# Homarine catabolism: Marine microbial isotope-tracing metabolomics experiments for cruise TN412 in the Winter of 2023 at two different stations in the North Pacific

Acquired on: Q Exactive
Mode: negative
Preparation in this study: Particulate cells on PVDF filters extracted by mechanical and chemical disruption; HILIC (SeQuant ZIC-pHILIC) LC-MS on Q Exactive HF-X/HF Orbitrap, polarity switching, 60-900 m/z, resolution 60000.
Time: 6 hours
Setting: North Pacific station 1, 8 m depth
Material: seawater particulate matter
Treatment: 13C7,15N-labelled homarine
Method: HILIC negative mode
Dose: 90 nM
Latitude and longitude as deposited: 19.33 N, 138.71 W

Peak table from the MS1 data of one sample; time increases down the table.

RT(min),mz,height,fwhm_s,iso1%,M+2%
16.93,84.027,9.0e4,40,-,-
16.93,122.071,8.7e4,36,-,-
16.93,148.062,7.8e4,43,-,-
16.93,192.077,6.4e4,22,-,-
16.93,240.089,6.3e4,16,-,-
16.94,81.045,6.7e5,19,-,-
16.94,190.974,4.6e5,463,-,-
16.94,172.062,2.5e5,24,-,-
16.94,96.056,2.1e5,25,-,-
16.94,120.019,1.9e5,24,-,-
16.94,166.061,1.8e5,22,-,-
16.94,164.046,1.5e5,25,-,-
16.94,115.029,1.4e5,21,-,-
16.94,191.057,1.1e5,25,-,-
16.94,119.035,7.5e4,39,-,-
16.94,96.044,6.5e4,30,-,-
16.94,123.038,6.2e4,21,-,-
16.94,149.035,5.9e4,28,-,-
16.96,194.905,1.0e5,43,-,-
16.96,147.056,8.5e4,25,-,-
16.96,177.041,7.6e4,28,-,-
16.96,217.073,7.3e4,18,-,-
16.96,218.105,5.9e4,22,-,-
16.97,99.925,7.9e4,42,-,-
16.97,132.039,6.6e4,37,-,-
16.99,61.017,3.7e5,10,-,-
16.99,198.078,2.1e5,26,-,-
16.99,191.093,1.4e5,30,-,-
16.99,158.072,1.3e5,19,-,-
16.99,110.024,1.3e5,9,-,-
16.99,228.089,1.2e5,25,-,-
16.99,193.073,1.1e5,38,-,-
16.99,172.051,8.8e4,9,-,-
16.99,241.084,8.6e4,21,-,-
16.99,230.105,8.1e4,30,-,-
16.99,162.030,7.1e4,29,-,-
16.99,193.973,7.0e4,28,-,-
17.01,65.997,6.1e5,24,-,-
17.01,98.024,3.5e5,29,-,-
17.01,116.024,3.3e5,24,-,-
17.01,69.008,3.0e5,24,-,-
17.01,67.029,2.9e5,32,-,-
17.01,61.017,2.1e5,10,-,-
17.01,96.008,1.8e5,19,-,-
17.01,104.024,1.7e5,27,-,-
17.01,123.019,1.6e5,24,-,-
17.01,94.004,1.6e5,26,-,-
17.01,79.029,1.4e5,26,-,-
17.01,184.062,1.4e5,26,-,-
17.01,138.030,1.3e5,37,-,-
17.01,127.050,1.3e5,30,-,-
17.01,73.016,1.2e5,22,-,-
17.01,147.030,1.2e5,21,-,-
17.01,112.039,1.2e5,26,-,-
17.01,174.078,1.1e5,28,-,-
17.01,154.061,9.6e4,38,-,-
17.01,180.077,7.9e4,22,-,-
17.01,149.054,7.6e4,23,-,-
17.01,179.093,6.2e4,13,-,-
17.02,111.055,4.4e5,29,-,-
17.02,97.040,4.0e5,26,-,-
17.02,84.019,2.3e5,29,-,-
17.02,108.056,2.0e5,24,-,-
17.02,76.003,1.2e5,6,-,-
17.04,108.019,5.3e5,24,-,-
17.04,175.062,5.0e5,24,9,-
17.04,93.008,4.2e5,6,-,-
17.04,149.046,3.5e5,24,-,-
17.04,189.078,2.7e5,25,-,-
17.04,202.073,2.1e5,24,-,-
17.04,204.089,1.1e5,9,-,-
17.04,203.093,1.1e5,22,-,-
17.04,200.057,8.7e4,32,-,-
17.04,93.028,7.4e4,26,-,-
17.04,167.057,7.0e4,18,-,-
17.05,201.078,1.9e5,22,-,-
17.05,185.083,1.6e5,25,-,-
17.05,159.030,9.3e4,22,-,-
17.05,176.046,8.9e4,24,-,-
17.05,237.089,7.8e4,25,-,-
17.05,108.044,7.2e4,69,-,-
17.05,188.094,7.1e4,30,-,-
17.05,207.088,7.1e4,29,-,-
17.05,141.030,6.5e4,6,-,-
17.05,215.094,6.3e4,17,-,-
17.05,244.084,6.2e4,6,-,-
17.05,103.029,5.7e4,19,-,-
17.07,115.075,1.7e5,75,-,-
17.07,312.397,7.1e4,16,-,-
17.08,123.030,6.9e4,41,-,-
17.08,164.065,6.7e4,30,-,-
17.08,153.030,5.8e4,24,-,-
17.10,117.045,9.2e4,9,-,-
17.10,232.084,7.2e4,32,-,-
17.11,94.979,5.6e5,19,-,-
17.14,114.933,8.3e4,21,-,-
17.14,61.036,6.9e4,36,-,-
17.14,71.013,5.7e4,22,-,-
17.17,61.002,2.6e5,6,-,-
17.19,76.987,3.5e5,5,-,-
17.22,61.027,7.6e4,20,-,-
17.28,90.970,4.5e5,5,-,-
17.28,255.923,5.9e4,17,-,-
17.30,61.987,6.5e5,6,-,-
17.30,61.005,7.8e4,12,-,-
17.34,94.979,6.0e5,15,-,-
17.36,117.928,1.8e5,58,-,-
17.39,185.046,6.1e4,12,-,-
17.39,215.094,6.0e4,17,-,-
17.41,61.002,2.4e5,4,-,-
17.41,256.923,6.0e4,15,-,-
17.42,97.040,4.7e5,6,-,-
17.42,125.035,3.2e5,10,-,-
17.42,152.046,2.3e5,6,-,-
17.42,108.056,2.1e5,16,-,-
17.42,98.035,1.8e5,10,-,-
17.42,139.050,1.5e5,16,-,-
17.42,151.062,1.1e5,20,-,-
17.42,72.992,1.1e5,6,-,-
17.42,143.035,1.0e5,6,-,-
17.42,200.094,1.0e5,13,-,-
17.42,84.044,9.9e4,6,-,-
17.42,213.089,9.0e4,9,-,-
17.42,147.056,8.7e4,15,-,-
17.42,85.040,8.4e4,23,-,-
17.42,182.056,7.8e4,8,-,-
17.42,211.073,7.6e4,16,-,-
17.42,135.019,7.2e4,11,-,-
17.42,125.071,7.2e4,7,-,-
17.42,146.046,6.7e4,16,-,-
17.42,118.004,5.8e4,13,-,-
17.44,90.009,6.2e5,12,-,-
17.44,107.024,5.5e5,13,-,-
17.44,150.066,5.1e5,15,-,-
17.44,65.997,5.1e5,6,-,-
17.44,108.019,5.0e5,6,-,-
17.44,124.051,4.7e5,13,-,-
17.44,175.062,4.5e5,15,8,-
17.44,111.055,4.4e5,18,-,-
17.44,86.024,4.2e5,18,-,-
17.44,147.067,4.1e5,19,-,-
17.44,121.040,3.6e5,18,-,-
17.44,186.078,3.4e5,12,15,-
17.44,189.078,3.3e5,12,-,-
17.44,69.008,3.1e5,6,-,-
17.44,177.078,2.9e5,14,-,-
17.44,116.024,2.9e5,19,-,-
17.44,67.029,2.8e5,10,-,-
17.44,161.046,2.7e5,11,-,-
17.44,111.019,2.5e5,13,-,-
17.44,137.035,2.2e5,14,-,-
17.44,172.062,2.2e5,14,-,-
17.44,134.071,2.2e5,14,-,-
17.44,146.035,2.2e5,13,-,-
17.44,202.073,2.1e5,12,-,-
17.44,166.061,1.9e5,12,-,-
17.44,84.019,1.8e5,10,-,-
17.44,190.073,1.7e5,15,-,-
17.44,135.030,1.7e5,6,-,-
17.44,117.020,1.6e5,6,-,-
17.44,104.024,1.6e5,11,-,-
17.44,184.062,1.5e5,12,-,-
17.44,164.046,1.5e5,13,-,-
17.44,150.030,1.4e5,11,-,-
17.44,142.040,1.4e5,11,-,-
17.44,123.019,1.3e5,6,-,-
17.44,135.067,1.3e5,12,-,-
17.44,185.083,1.3e5,15,-,-
17.44,162.078,1.2e5,13,-,-
17.44,179.057,1.2e5,14,-,-
17.44,164.082,1.2e5,11,-,-
17.44,178.062,1.0e5,14,-,-
17.44,151.050,1.0e5,15,-,-
17.44,191.093,1.0e5,21,-,-
17.44,147.030,9.8e4,14,-,-
17.44,205.073,8.8e4,20,-,-
17.44,126.030,7.8e4,20,-,-
17.44,149.035,7.6e4,6,-,-
17.44,203.057,7.1e4,23,-,-
17.44,165.041,6.9e4,7,-,-
17.44,93.045,6.5e4,14,-,-
17.44,219.088,5.8e4,12,-,-
17.45,118.040,6.5e5,12,-,-
17.45,171.067,5.7e5,15,-,-
17.45,157.051,5.5e5,13,-,-
17.45,89.013,2.8e5,12,-,-
17.45,160.051,2.6e5,15,-,-
17.45,187.062,2.2e5,16,-,-
17.45,96.056,2.1e5,12,-,-
17.45,135.055,2.0e5,13,-,-
17.45,165.077,1.2e5,12,-,-
17.45,160.062,1.2e5,12,-,-
17.45,100.003,6.7e4,22,-,-
17.45,123.030,6.5e4,14,-,-
17.45,229.084,6.4e4,20,-,-
17.45,129.045,6.3e4,9,-,-
17.45,241.084,6.2e4,16,-,-
17.45,160.070,5.8e4,10,-,-
17.45,239.105,5.7e4,18,-,-
17.47,162.067,4.2e5,16,-,-
